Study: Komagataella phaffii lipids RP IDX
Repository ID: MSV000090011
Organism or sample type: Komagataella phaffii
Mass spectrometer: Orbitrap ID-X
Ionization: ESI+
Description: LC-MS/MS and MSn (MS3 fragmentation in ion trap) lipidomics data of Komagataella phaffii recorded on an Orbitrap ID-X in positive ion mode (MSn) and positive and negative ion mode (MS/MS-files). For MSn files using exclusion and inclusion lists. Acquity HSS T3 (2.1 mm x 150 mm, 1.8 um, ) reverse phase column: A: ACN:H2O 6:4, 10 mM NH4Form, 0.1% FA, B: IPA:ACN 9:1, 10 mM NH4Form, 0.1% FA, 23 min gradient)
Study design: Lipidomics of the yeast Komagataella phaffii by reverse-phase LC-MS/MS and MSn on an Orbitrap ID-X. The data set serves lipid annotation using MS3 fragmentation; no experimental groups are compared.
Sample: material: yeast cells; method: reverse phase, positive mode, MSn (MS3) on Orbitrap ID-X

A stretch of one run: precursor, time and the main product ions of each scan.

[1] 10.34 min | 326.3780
309.8841	11
309.1730	56
308.1680	15
280.0980	14
279.7210	11
251.1350	29
215.0970	22
206.9731	14
186.2310	100
183.1330	92

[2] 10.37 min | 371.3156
354.9301	7
336.0270	5
285.0871	4
240.9071	6
147.8400	4
147.0430	48
128.9940	100
111.0421	58
101.1210	16
71.0511	5

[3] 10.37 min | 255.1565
212.8550	28
210.1920	66
194.9240	44
186.8710	100
181.0410	30
176.9990	44
146.9750	30
139.0720	40
113.0600	44
84.9830	44

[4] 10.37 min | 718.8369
515.0820	16
492.3940	17
462.2760	11
446.8890	28
378.8180	47
313.0560	18
311.0240	34
242.8930	100
176.9670	16
146.9870	15

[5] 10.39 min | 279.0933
261.9340	20
251.0041	48
233.0711	23
223.1310	100
219.0340	79
200.9081	64
195.2141	26
164.8670	19
155.0300	18
148.9850	51

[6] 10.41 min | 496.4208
479.3120	6
283.0940	100
271.0130	9
237.9990	5
220.9200	11
195.2080	12
177.2220	13
132.9480	26
105.0571	22
89.0480	38

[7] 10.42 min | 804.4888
804.4960	100
788.5610	16
745.6321	21
396.8110	14
379.8210	10
373.3311	13
251.1190	14
225.0591	15
133.1260	14
105.0100	10

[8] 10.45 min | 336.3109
307.9610	6
293.7581	8
227.2750	5
212.2221	10
196.9320	7
151.0010	100
112.8920	7
110.9730	4
106.8760	8
72.9870	5

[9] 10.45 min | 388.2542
371.6890	17
371.2030	100
241.1881	19
177.0941	19
147.0821	39
133.1310	19
128.9980	94
110.9850	36
101.0431	41
88.9890	61

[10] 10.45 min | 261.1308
220.0730	36
202.0550	38
199.1190	53
141.8600	33
135.8490	100
123.0191	71
98.9960	31

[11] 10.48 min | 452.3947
435.3320	41
407.7110	11
384.8201	12
316.8221	17
239.1761	100
227.0090	18
220.9430	12
197.8100	13
133.0791	35
89.0660	32

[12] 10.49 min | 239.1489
221.1701	64
203.0770	11
198.1210	15
155.0200	14
150.9491	21
133.0370	80
119.1020	8
111.1480	8
109.0690	10
89.0050	100

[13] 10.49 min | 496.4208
479.5240	23
479.2020	11
375.1081	19
283.1480	100
253.1330	8
247.1290	8
239.1690	10
230.0601	11
177.1870	14
133.0550	52

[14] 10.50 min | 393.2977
377.3960	19
359.3880	8
349.2080	9
308.7880	8
195.8350	12
195.0401	100
133.0160	9
123.0091	22
120.0830	9
88.9770	33

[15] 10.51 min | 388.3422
371.4120	17
371.0450	20
296.1030	15
221.1220	10
146.9770	55
133.0810	25
129.0380	100
111.0860	20
100.9530	11
89.0050	19

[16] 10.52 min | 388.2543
371.1351	57
259.2490	20
255.1110	11
241.0700	9
146.9750	64
133.0531	26
129.0240	100
110.9810	30
101.0800	25
70.9590	14

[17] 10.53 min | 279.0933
251.1020	17
250.7180	14
222.9400	70
218.9500	19
201.1440	16
195.1960	15
173.1681	27
167.0630	14
148.9640	100
80.9130	24

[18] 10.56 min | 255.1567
237.0990	47
210.8920	77
204.8100	65
195.0840	100
186.9320	65
158.9390	67
139.0430	63
124.1250	55
122.8940	39
109.0040	73

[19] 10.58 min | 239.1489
195.0560	18
153.0331	11
133.0820	62
102.9560	6
90.1240	9
88.9990	100
72.9820	16

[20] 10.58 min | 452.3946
435.3410	40
434.3270	13
317.0050	18
270.8201	18
259.1130	13
239.1910	100
227.1010	31
145.1180	15
133.0411	41
89.0180	13

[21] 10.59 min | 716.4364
699.1810	9
601.5180	100
375.3180	9
225.0430	19
223.1960	10
190.1880	8
133.0860	9
131.0580	31
104.9560	24
89.0700	10

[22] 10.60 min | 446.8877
431.0210	11
430.1350	17
428.8550	8
311.0131	11
242.9700	100
226.9150	19
174.8330	24
140.1831	9
106.9300	48
91.0170	8

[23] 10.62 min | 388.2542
371.2321	35
327.0881	10
294.9500	6
258.9910	35
146.9500	51
133.1730	12
128.9810	100
111.0710	41
89.0771	20
71.0580	12

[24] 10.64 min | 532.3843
515.3600	100
471.3531	14
402.9861	43
297.1410	18
277.1310	35
252.9950	22
221.1250	16
164.9420	12
133.0160	33
89.0450	12

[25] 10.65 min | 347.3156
329.0991	61
306.0860	38
164.9500	33
88.9241	83
85.0660	100
81.0581	87
71.0020	76

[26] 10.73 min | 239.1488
204.0590	11
195.2480	14
147.9030	10
133.0820	77
119.1000	6
113.0130	8
111.0690	9
95.0360	5
89.0710	100
56.9600	11

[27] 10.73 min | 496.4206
479.0190	7
476.8670	5
407.8210	3
354.2190	3
345.2890	3
283.1680	100
139.8840	3
133.0341	28
89.0820	17
73.0891	5

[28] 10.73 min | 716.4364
699.8160	10
656.3920	16
601.9510	37
601.6010	100
595.4790	14
466.6991	10
399.0231	13
318.9900	13
224.8371	9
105.1030	29

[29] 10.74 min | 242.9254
226.0390	3
225.0720	10
214.9060	3
201.9850	3
200.9921	4
182.9551	7
174.9260	100
123.0170	3
106.9310	33

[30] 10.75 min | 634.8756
617.5571	5
499.0030	7
431.1610	7
430.8000	12
362.8771	27
295.0060	16
243.8831	7
227.0110	100
158.8200	8
131.0100	5

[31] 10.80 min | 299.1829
280.7650	30
271.3011	100
241.2700	19
228.9730	21
194.9041	29
193.2070	19
152.0140	28
139.8530	32
123.0800	41
96.9940	35

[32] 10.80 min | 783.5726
697.5390	8
645.4570	6
577.8600	7
577.4140	33
289.2460	6
207.9420	100
184.0880	48
121.0710	8
109.9611	6
109.1151	6

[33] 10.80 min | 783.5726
775.8260	16
767.7880	10
738.8320	38
716.7390	17
697.6810	96
686.6220	57
648.6900	21
616.6520	13
599.6860	49
577.5250	100

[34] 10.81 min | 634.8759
499.1000	4
446.2520	8
430.9160	12
362.9630	28
294.9420	20
294.2050	7
226.9170	100
158.9910	10
133.0030	23
89.1220	6

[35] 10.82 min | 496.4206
479.3100	14
461.8590	6
375.3660	16
310.8450	11
283.1441	100
271.0921	16
184.0730	7
177.1970	7
133.0541	38
89.0810	46

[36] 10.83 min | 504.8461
390.7760	16
323.3250	29
322.8780	100
300.8650	89
254.8950	73
243.0381	15
234.9811	14
232.9240	61
204.9721	20
72.9770	14

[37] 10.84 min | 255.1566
237.1010	18
212.9720	22
194.9470	100
190.0941	54
186.8330	91
151.0770	38
130.1360	34
121.1150	20
106.9540	72
66.9611	51

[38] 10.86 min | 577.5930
265.9990	8
168.9531	16
163.1160	34
153.0800	11
135.1610	24
121.1090	59
107.1420	44
97.0370	47
85.0970	100
80.9480	84

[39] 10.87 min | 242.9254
226.2110	43
219.9100	11
215.0781	16
200.9580	40
182.9731	16
177.9020	12
159.8001	27
158.9880	21
106.9700	100
102.1370	19

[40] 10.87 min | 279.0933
251.1210	100
223.0720	62
200.9351	18
194.9880	23
173.0780	10
167.0480	19
164.9671	14
152.2000	14
148.9321	59
80.9020	24

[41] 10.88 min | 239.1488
220.9570	7
162.9890	8
133.0100	40
123.0760	6
119.1160	16
104.8860	9
90.9660	17
89.0430	100
86.9830	12
66.9840	6

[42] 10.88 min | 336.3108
227.0710	5
196.9021	6
155.0380	3
151.1180	100
89.0380	19

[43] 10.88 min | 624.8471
489.3491	10
463.1380	7
421.1011	8
362.7950	13
352.7421	24
228.1750	7
226.9611	55
217.0070	100
91.0430	9
87.0120	11

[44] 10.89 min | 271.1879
255.2060	15
219.1710	21
216.0480	13
201.2140	14
197.0730	17
184.0700	26
179.1280	13
135.1200	26
123.0680	43
58.0450	100

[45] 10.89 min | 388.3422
371.9990	10
371.0820	41
258.9740	13
241.1050	12
177.1600	15
147.0230	60
133.1401	32
129.0810	100
101.0351	15
89.0501	47

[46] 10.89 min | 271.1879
255.2140	100
254.8360	15
254.2080	83
231.0811	30
230.1860	36
226.9690	18
213.1920	15
212.0580	22
140.1060	54
115.0970	14

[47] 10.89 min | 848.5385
781.4390	8
780.6470	100
721.3320	11
635.3010	6
597.8230	12
597.5150	16
576.3260	7
575.4990	8
328.9771	6
177.0271	6

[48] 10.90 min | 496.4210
479.2970	32
375.2000	15
360.9500	7
292.7190	10
283.2080	100
195.1950	12
176.9670	16
132.9770	25
103.0570	8
88.9180	14

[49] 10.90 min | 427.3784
386.4060	24
367.4220	34
346.7440	44
314.9890	59
291.0110	41
268.2050	31
167.0590	61
128.9490	67
121.0251	28
70.9510	100

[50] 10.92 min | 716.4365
699.6290	19
699.2350	30
656.3390	22
601.5500	100
595.3511	23
443.9331	27
225.2680	31
133.1180	31
105.1220	32
89.0020	18

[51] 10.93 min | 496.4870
415.1930	7
313.8510	5
184.1261	100
105.0930	10
104.1170	35
86.0590	6

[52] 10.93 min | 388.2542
371.1630	10
259.1311	16
240.9371	13
240.1110	11
164.9690	9
147.0841	66
133.1430	45
128.9810	100
111.0780	38
89.0031	9

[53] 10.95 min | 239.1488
203.1101	16
197.0850	11
193.0590	10
180.9610	16
132.9431	48
125.0520	15
119.0991	30
109.0610	11
91.0370	12
89.0800	100

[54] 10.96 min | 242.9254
225.0730	31
217.9270	37
215.1260	23
199.1460	18
183.0261	39
173.8881	31
121.1480	14
106.9560	100
103.0100	16

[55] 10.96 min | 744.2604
575.4921	87
429.1130	100
371.1080	32
359.0500	38
358.6720	23
355.1631	85
354.8360	38
299.1100	29
284.9650	30
281.2650	16

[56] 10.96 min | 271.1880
254.9350	11
249.7520	13
236.8690	21
231.0850	20
140.1270	27
123.1110	66
115.0450	24
71.0020	14
57.9810	100

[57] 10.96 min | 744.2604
727.4761	9
667.0320	5
575.9550	4
575.4891	48
445.0531	10
429.0781	100
371.1430	6
355.0981	14
341.0410	17
281.0560	3

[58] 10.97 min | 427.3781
380.7930	24
203.1860	95
202.1890	23
185.0450	63
176.8260	27
157.1730	22
147.0080	31
140.1490	41
129.0420	100
85.0040	34

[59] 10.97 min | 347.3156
329.3270	34
303.2850	8
301.0991	15
290.9731	13
289.2060	13
288.7270	13
278.9660	90
271.2820	100
179.9860	10
151.1181	17

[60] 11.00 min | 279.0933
251.1421	61
232.9340	32
223.0770	100
219.0701	71
201.1971	18
195.0360	96
167.0660	15
164.8901	24
149.0920	71
137.0390	15
